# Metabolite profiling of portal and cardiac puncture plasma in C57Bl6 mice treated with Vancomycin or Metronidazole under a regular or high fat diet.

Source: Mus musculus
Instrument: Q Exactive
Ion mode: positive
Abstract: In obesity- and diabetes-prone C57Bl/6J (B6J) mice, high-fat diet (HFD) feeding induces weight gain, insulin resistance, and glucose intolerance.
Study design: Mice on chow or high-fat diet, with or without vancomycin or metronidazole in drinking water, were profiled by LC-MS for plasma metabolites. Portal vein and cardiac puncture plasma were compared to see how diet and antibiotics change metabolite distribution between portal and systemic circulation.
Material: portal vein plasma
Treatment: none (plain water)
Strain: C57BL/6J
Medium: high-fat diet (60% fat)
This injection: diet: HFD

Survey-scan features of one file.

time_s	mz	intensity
309	81.025	4.4e5
309	291.068	3.1e5
309	159.027	3.1e5
309	263.072	9.8e5
309	573.404	9.7e5
310	283.173	1.1e6
311	358.241	4.0e5
311	284.205	3.7e5
311	300.199	2.2e6
311	298.112	1.5e6
311	682.478	6.4e5
311	166.071	5.9e5
311	328.230	4.3e5
311	320.094	3.7e5
312	653.960	6.0e5
312	280.148	9.8e5
312	544.384	7.1e5
312	130.060	4.2e5
312	574.407	2.2e5
312	103.050	3.5e5
312	533.715	2.1e5
313	74.096	2.5e6
313	80.020	1.3e6
313	544.886	4.7e5
313	235.091	2.7e5
313	514.702	2.4e5
313	195.122	1.6e6
313	653.458	9.1e5
313	223.987	2.5e5
313	240.151	1.9e5
314	143.154	3.6e5
314	515.865	2.5e5
314	435.308	2.3e5
314	141.000	4.3e5
314	514.369	2.4e5
314	273.046	8.0e5
315	576.391	2.1e5
315	734.013	2.5e5
315	74.096	2.2e6
315	238.092	3.4e5
316	624.437	8.4e5
316	733.512	3.2e5
316	130.158	8.8e5
316	264.132	2.5e5
316	85.039	2.1e5
316	158.026	1.2e6
316	80.020	9.5e5
316	260.073	9.1e5
316	495.020	2.2e5
316	596.420	2.2e5
317	548.390	1.8e5
318	515.363	4.0e5
318	595.417	8.3e5
318	704.491	5.0e5
319	257.111	3.2e5
319	705.494	1.8e5
319	676.473	2.1e5
319	550.626	5.5e5
319	176.091	1.8e5
320	675.972	5.6e5
320	518.351	2.7e5
320	233.062	1.2e6
320	240.179	4.2e5
320	296.043	2.7e5
321	566.396	5.7e5
321	486.342	2.8e5
321	211.043	2.7e5
321	675.470	6.7e5
321	141.000	4.1e5
321	529.043	2.7e5
322	509.696	3.7e5
322	755.524	2.2e5
322	74.096	2.5e6
322	215.092	1.8e6
322	100.075	2.3e5
322	255.105	2.3e5
322	364.119	3.1e5
323	190.049	1.4e6
323	646.952	5.0e5
323	510.030	3.1e5
323	756.025	2.0e5
323	306.078	9.4e5
324	646.450	7.1e5
324	220.062	4.1e5
324	115.122	2.1e5
324	322.052	2.0e5
324	527.400	1.8e5
324	265.153	2.2e5
324	727.006	3.5e5
324	244.060	3.3e5
325	74.096	2.6e6
325	216.084	7.2e5
325	457.321	2.5e5
325	152.056	5.4e5
325	726.504	4.1e5
325	203.034	3.4e5
325	223.964	2.6e5
325	490.348	2.5e5
325	245.946	1.8e5
325	284.097	7.0e5
325	460.309	3.7e5
325	563.065	2.0e5
325	537.878	2.0e5
326	196.153	2.9e5
326	617.429	5.8e5
326	219.009	4.6e5
326	144.008	2.6e5
326	79.018	7.2e5
326	203.979	4.4e5
326	141.000	4.2e5
326	537.376	3.7e5
326	114.091	2.1e5
326	74.096	2.5e6
326	146.979	4.3e5
326	544.053	2.7e5
327	181.052	7.3e5
327	144.981	7.2e5
327	617.931	4.1e5
327	120.011	3.6e5
327	122.026	1.8e5
327	226.109	3.1e5
327	465.166	1.8e5
327	708.141	1.0e6
327	155.053	8.6e5
327	183.112	7.4e5
327	697.483	5.3e5
327	171.148	4.9e5
327	248.062	4.7e5
327	312.128	3.8e5
327	260.051	1.9e5
328	543.718	2.9e5
328	222.096	8.9e5
328	80.020	5.7e5
328	402.267	2.3e5
328	226.081	1.8e6
328	112.050	2.9e5
328	451.154	2.7e5
329	204.086	1.1e6
329	524.371	3.8e5
329	168.122	1.8e5
330	774.536	1.3e6
330	86.282	1.9e5
330	158.026	1.2e6
330	588.409	4.0e5
330	508.356	2.6e5
330	668.463	5.7e5
330	772.520	2.0e5
330	151.096	6.9e5
330	325.355	2.8e5
331	136.061	5.7e5
331	762.535	1.8e5
331	524.706	3.2e5
331	505.358	3.2e5
331	140.106	2.3e5
331	788.515	2.0e5
332	588.911	2.9e5
332	669.466	2.0e5
332	344.225	2.0e6
332	790.531	1.4e6
332	327.199	2.6e5
332	549.413	1.9e5
332	724.521	2.5e6
332	792.546	1.7e6
332	505.024	4.4e5
332	372.256	1.8e5
332	387.355	1.8e5
333	428.246	1.9e5
333	205.067	1.8e6
333	767.534	1.5e6
333	360.336	9.4e5
333	749.018	2.5e5
333	136.061	1.9e6
334	766.530	2.8e6
334	385.086	2.1e6
334	782.598	1.2e6
334	267.153	5.5e5
334	639.443	4.4e5
334	388.391	3.7e5
334	186.075	3.2e5
334	558.393	2.6e5
334	559.389	3.3e5
334	562.376	1.9e5
334	84.945	1.8e5
335	750.536	2.5e6
335	780.581	1.0e6
335	756.576	4.1e5
335	762.499	1.9e5
336	728.553	6.8e5
336	539.047	3.4e5
336	740.517	2.5e6
336	726.537	7.3e5
336	719.496	4.0e5
336	342.370	2.0e5
336	738.501	1.9e5
336	474.203	2.8e5
336	214.084	2.3e5
337	332.307	2.6e5
337	771.562	1.9e5
337	485.677	2.2e5
337	700.522	6.1e5
337	758.598	4.8e5
337	745.493	4.3e5
337	307.163	2.3e5
338	742.532	2.5e6
338	719.998	3.2e5
338	539.381	2.8e5
338	366.290	5.0e5
338	759.601	2.3e5
338	520.368	2.3e5
338	82.726	2.0e5
338	185.128	6.4e5
338	126.077	4.8e5
338	690.977	3.1e5
339	581.330	3.4e5
339	573.403	2.2e5
339	173.091	2.4e5
339	504.335	1.8e5
340	730.568	1.6e6
340	771.031	1.8e5
340	760.613	1.8e5
340	83.060	6.4e5
340	450.314	2.2e5
340	348.324	2.1e5
340	716.517	2.0e6
340	732.583	7.3e5
340	519.699	4.3e5
340	690.475	4.0e5
340	573.068	2.3e5
340	226.142	2.1e5
340	530.369	2.1e5
340	270.314	1.2e6
341	677.241	3.7e5
341	702.537	3.6e5
341	704.553	2.7e5
341	610.923	2.1e5
341	571.425	1.8e5
341	665.484	3.2e5
341	619.442	2.3e5
342	610.422	3.1e5
342	661.957	2.7e5
342	81.017	2.2e6
342	340.355	1.4e6
342	254.158	3.2e5
343	341.358	3.4e5
343	374.339	3.5e5
343	742.011	2.1e5
343	500.352	3.9e5
343	262.178	3.2e5
343	554.056	2.7e5
344	468.438	3.8e5
344	421.293	1.9e5
344	130.158	1.3e6
344	361.271	5.1e5
344	581.402	2.2e5
345	661.456	3.7e5
345	335.092	3.4e5
345	621.299	2.0e5
345	554.390	1.8e5
345	553.722	3.2e5
345	242.283	2.9e5
346	417.072	2.3e5
346	365.241	1.9e5
346	368.422	2.2e6
346	314.339	1.9e5
347	534.375	4.2e5
347	122.096	3.5e5
347	214.084	2.0e5
347	632.936	2.0e5
347	346.308	1.5e6
347	440.407	8.2e5
347	258.107	7.3e5
347	162.075	3.1e5
347	534.709	3.1e5
347	515.207	2.0e5
348	112.050	7.5e5
348	312.324	3.7e5
348	712.488	3.1e5
348	632.435	2.7e5
348	587.744	2.0e5
348	516.191	1.0e6
348	173.091	5.5e5
348	481.005	2.6e5
349	130.158	2.8e6
349	166.071	1.0e6
349	228.267	1.0e6
349	342.370	8.6e5
349	214.252	3.7e5
349	593.438	2.0e5
350	139.049	9.1e5
350	340.391	4.5e5
350	763.521	1.8e5
350	388.251	1.6e6
350	683.467	2.7e5
350	372.241	2.1e5
350	358.225	2.0e5
351	568.731	2.3e5
351	515.028	3.5e5
351	258.277	4.9e5
351	188.053	3.7e5
351	603.289	2.3e5
352	139.049	1.8e6
352	515.362	2.8e5
352	568.396	2.5e5
352	337.210	2.4e5
352	472.272	4.5e5
352	242.283	2.6e5
352	211.043	1.9e5
353	244.077	1.0e6
353	200.236	6.7e5
353	312.360	4.3e5
353	328.318	2.0e5
353	300.287	3.5e5
353	318.277	2.7e5
353	186.221	1.1e6
353	203.052	6.1e5
354	169.075	3.7e5
354	277.087	2.3e5
354	314.339	1.9e5
354	302.303	2.7e5
354	602.419	2.1e5
354	173.077	1.9e5
355	549.050	3.4e5
355	430.386	2.0e5
355	654.448	1.9e5
355	245.184	7.3e5
355	348.323	5.9e5
355	495.680	2.7e5
355	734.502	2.0e5
355	570.116	2.0e6
355	443.306	1.8e5
356	246.093	2.9e5
356	284.329	4.6e5
356	226.142	2.4e5
356	79.018	2.4e5
357	216.031	1.0e6
357	230.246	8.9e5
357	615.450	1.9e5
357	331.037	5.6e5
357	231.169	1.2e6
357	529.703	3.5e5
357	369.136	3.1e5
357	87.055	2.4e5
358	583.072	2.3e5
358	172.205	2.1e5
359	339.204	5.4e5
359	530.037	3.4e5
359	314.303	2.5e5
359	626.153	4.0e5
359	218.047	8.1e5
359	510.160	1.8e5
360	81.017	1.3e6
360	494.340	1.8e5
360	509.157	9.6e5
361	282.047	2.6e5
361	218.157	2.1e5
361	510.690	2.4e5
361	630.165	4.1e5
362	217.153	1.7e6
362	469.807	3.8e5
362	182.189	3.0e5
362	510.355	4.4e5
362	173.200	1.8e5
362	144.981	2.4e6
362	353.220	1.6e6
362	465.811	1.3e6
362	463.813	4.4e5
362	186.221	4.0e5
362	103.053	1.8e5
363	202.216	5.6e5
363	96.769	4.2e5
363	139.020	3.2e5
363	135.101	2.7e5
363	195.148	2.1e5
363	773.154	9.3e5
363	563.725	3.2e5
363	391.071	2.8e5
363	103.053	2.3e5
363	676.459	2.0e5
363	598.081	1.8e5
363	409.063	1.2e6
363	81.017	1.1e6
363	163.132	6.7e5
363	231.115	6.5e5
363	425.037	4.8e5
363	756.514	2.1e5
364	597.746	2.3e5
364	302.213	2.8e6
364	544.379	3.0e5
364	246.093	2.0e5
364	285.186	1.9e5
365	228.267	3.4e5
365	465.319	1.8e5
365	167.153	3.3e5
365	183.091	2.9e5
366	432.278	1.5e6
366	250.078	1.3e6
366	81.017	1.1e6
366	202.052	4.7e5
366	172.205	2.4e5
366	362.118	1.8e5
